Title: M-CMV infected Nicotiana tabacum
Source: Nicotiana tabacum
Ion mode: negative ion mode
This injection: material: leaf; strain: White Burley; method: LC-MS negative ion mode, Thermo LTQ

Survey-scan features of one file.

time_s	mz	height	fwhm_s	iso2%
268	567.5	7.3e2	5	-
269	106.3	3.8e3	32	-
269	351.3	3.0e3	2	-
269	725.4	2.1e3	3	-
269	365.1	2.1e3	3	-
269	362.2	1.7e3	3	-
269	301.2	1.1e3	9	-
269	391.1	9.8e2	11	-
269	581.4	9.2e2	6	-
269	357.4	9.1e2	4	-
269	377.2	7.2e2	5	-
269	644.7	9.8e2	4	-
269	708.3	8.9e2	9	-
269	825.9	8.8e2	2	-
269	472.2	7.9e2	4	-
269	266.4	7.8e2	7	-
269	570.6	7.5e2	4	-
269	744.6	7.5e2	10	-
269	449.4	7.4e2	12	-
270	337.3	1.5e3	2	-
270	571.4	1.1e3	7	-
270	477.3	1.0e3	13	-
270	314.8	9.7e2	4	-
270	808.2	9.1e2	4	-
270	664.8	8.4e2	2	-
270	578.4	8.0e2	10	-
270	633.1	7.6e2	5	-
270	833.4	7.5e2	8	-
270	421.2	1.3e3	3	-
270	348.5	1.1e3	7	-
270	287.2	9.6e2	5	-
270	303.3	7.6e2	16	-
270	268.3	7.4e2	4	-
271	573.5	2.4e3	2	-
271	280.5	1.7e3	13	-
271	418.5	1.2e3	6	-
271	275.2	1.0e3	3	-
271	541.1	9.5e2	9	-
271	406.8	9.2e2	5	-
271	575.6	9.2e2	6	-
271	370.5	9.0e2	10	-
271	846.4	8.8e2	8	-
271	394.5	8.5e2	5	-
271	824.5	8.4e2	7	-
271	818.5	8.3e2	6	-
271	455.3	8.2e2	10	-
271	699.4	7.2e2	10	-
271	236.9	1.4e3	8	-
271	537.3	9.1e2	8	-
271	616.6	8.0e2	5	-
271	374.5	7.4e2	6	-
272	621.3	3.6e3	2	-
272	409.3	3.5e3	2	-
272	851.6	1.5e3	4	-
272	478.5	1.4e3	2	-
272	643.4	1.2e3	8	-
272	469.4	1.0e3	6	-
272	364.5	9.4e2	7	-
272	367.5	9.2e2	2	-
272	479.6	8.7e2	4	-
272	665.3	8.1e2	7	-
272	800.0	8.0e2	3	-
272	396.5	7.1e2	9	-
272	465.1	2.2e3	3	-
272	386.8	1.1e3	3	-
272	375.2	1.0e3	9	-
272	641.6	7.7e2	12	-
272	358.3	7.3e2	8	-
272	473.1	3.5e3	2	-
272	373.2	1.8e3	6	-
272	408.7	7.3e2	5	-
273	232.1	3.7e3	2	-
273	321.3	3.0e3	2	-
273	356.9	1.8e3	16	-
273	372.4	9.8e2	2	-
273	744.5	9.8e2	3	-
273	970.1	9.6e2	3	-
273	404.2	7.9e2	9	-
273	418.3	7.4e2	8	-
273	309.3	6.1e3	3	-
273	307.2	4.8e3	2	-
273	319.4	2.9e3	2	-
273	328.5	2.3e3	6	-
273	403.1	1.2e3	6	-
273	320.4	1.1e3	4	-
273	235.2	9.0e2	34	-
273	392.9	8.0e2	6	-
273	286.7	7.7e2	11	-
273	592.8	7.4e2	4	-
273	608.9	7.1e2	5	-
274	187.2	5.6e3	2	-
274	263.2	2.1e3	3	-
274	519.4	1.4e3	8	-
274	323.3	3.2e3	2	-
274	326.3	3.0e3	4	-
274	447.3	1.7e3	2	-
274	272.7	1.7e3	9	-
274	661.5	9.4e2	15	-
274	448.3	8.4e2	4	-
274	531.3	8.1e2	6	-
274	707.2	7.3e2	4	-
275	523.1	3.6e3	2	-
275	433.1	2.2e3	2	-
275	807.7	1.3e3	4	-
275	429.1	1.3e3	6	-
275	723.4	1.1e3	12	-
275	657.0	8.9e2	4	-
275	568.1	8.8e2	4	-
275	966.5	8.8e2	5	-
275	562.7	8.2e2	5	-
275	538.5	8.1e2	5	-
275	659.5	7.4e2	12	-
275	727.7	7.0e2	3	-
275	522.6	9.5e2	6	-
275	418.7	8.2e2	5	-
276	673.3	2.8e3	3	-
276	645.2	9.6e2	4	-
276	364.2	8.2e2	5	-
276	922.7	7.8e2	3	-
276	453.3	1.4e3	3	-
276	385.3	1.1e3	5	-
276	304.5	8.9e2	4	-
276	645.6	8.7e2	8	-
277	307.3	6.4e3	2	-
277	539.4	2.1e3	2	-
277	409.0	1.3e3	3	-
277	806.0	1.1e3	3	-
277	391.0	1.0e3	5	-
277	672.7	8.8e2	5	-
277	676.5	8.0e2	4	-
277	559.4	7.5e2	5	-
277	685.5	7.3e2	3	-
277	691.2	4.2e3	5	20
277	86.1	2.0e3	33	-
277	684.4	1.0e3	6	-
277	363.1	8.9e2	11	-
277	82.3	8.6e2	4	-
277	568.7	8.0e2	9	-
277	569.7	7.7e2	3	-
277	936.7	7.6e2	3	-
277	501.3	7.5e2	17	-
277	686.8	7.2e2	7	-
278	579.4	2.6e3	2	-
278	683.4	1.4e3	7	-
278	367.1	1.2e3	7	-
278	818.2	9.1e2	7	-
278	431.2	8.6e2	9	-
278	506.8	7.1e2	7	-
278	289.2	1.2e3	4	-
278	273.0	1.2e3	4	-
278	421.2	1.1e3	4	-
278	441.0	1.0e3	8	-
278	405.4	1.0e3	5	-
278	671.3	8.7e2	6	-
278	688.5	7.6e2	7	-
279	583.0	3.5e3	2	-
279	355.2	1.7e3	2	-
279	456.8	1.0e3	3	-
279	606.7	7.9e2	5	-
279	706.6	7.9e2	4	-
279	727.4	7.5e2	8	-
279	356.5	1.8e3	14	-
279	418.3	1.1e3	12	-
279	252.6	9.5e2	4	-
279	272.4	9.3e2	2	-
279	585.3	8.5e2	7	-
279	537.2	8.4e2	5	-
279	247.1	8.3e2	11	-
279	478.7	8.3e2	9	-
280	835.3	1.8e3	6	-
280	689.3	1.8e3	4	-
280	705.0	1.6e3	6	-
280	703.5	1.1e3	4	-
280	384.8	9.0e2	3	-
280	211.1	2.3e3	2	-
280	250.3	1.7e3	4	-
280	267.0	1.5e3	16	-
280	489.4	9.8e2	2	-
280	277.2	9.0e2	4	-
281	209.1	3.6e3	4	-
281	563.4	1.7e3	9	-
281	564.5	1.2e3	8	-
281	429.2	1.0e3	2	-
281	354.4	7.5e2	4	-
281	174.2	5.5e3	2	-
281	555.4	3.6e3	2	-
281	393.0	1.7e3	3	-
281	349.1	1.3e3	4	-
281	364.7	1.0e3	6	-
281	747.5	1.0e3	3	-
282	307.2	5.3e3	2	-
282	367.1	2.5e3	2	-
282	833.4	1.8e3	4	-
282	808.3	1.5e3	3	-
282	597.5	1.3e3	6	-
282	236.5	1.3e3	5	-
282	217.1	4.5e3	2	-
282	453.4	3.6e3	3	-
282	459.3	2.1e3	2	-
282	330.5	1.7e3	4	-
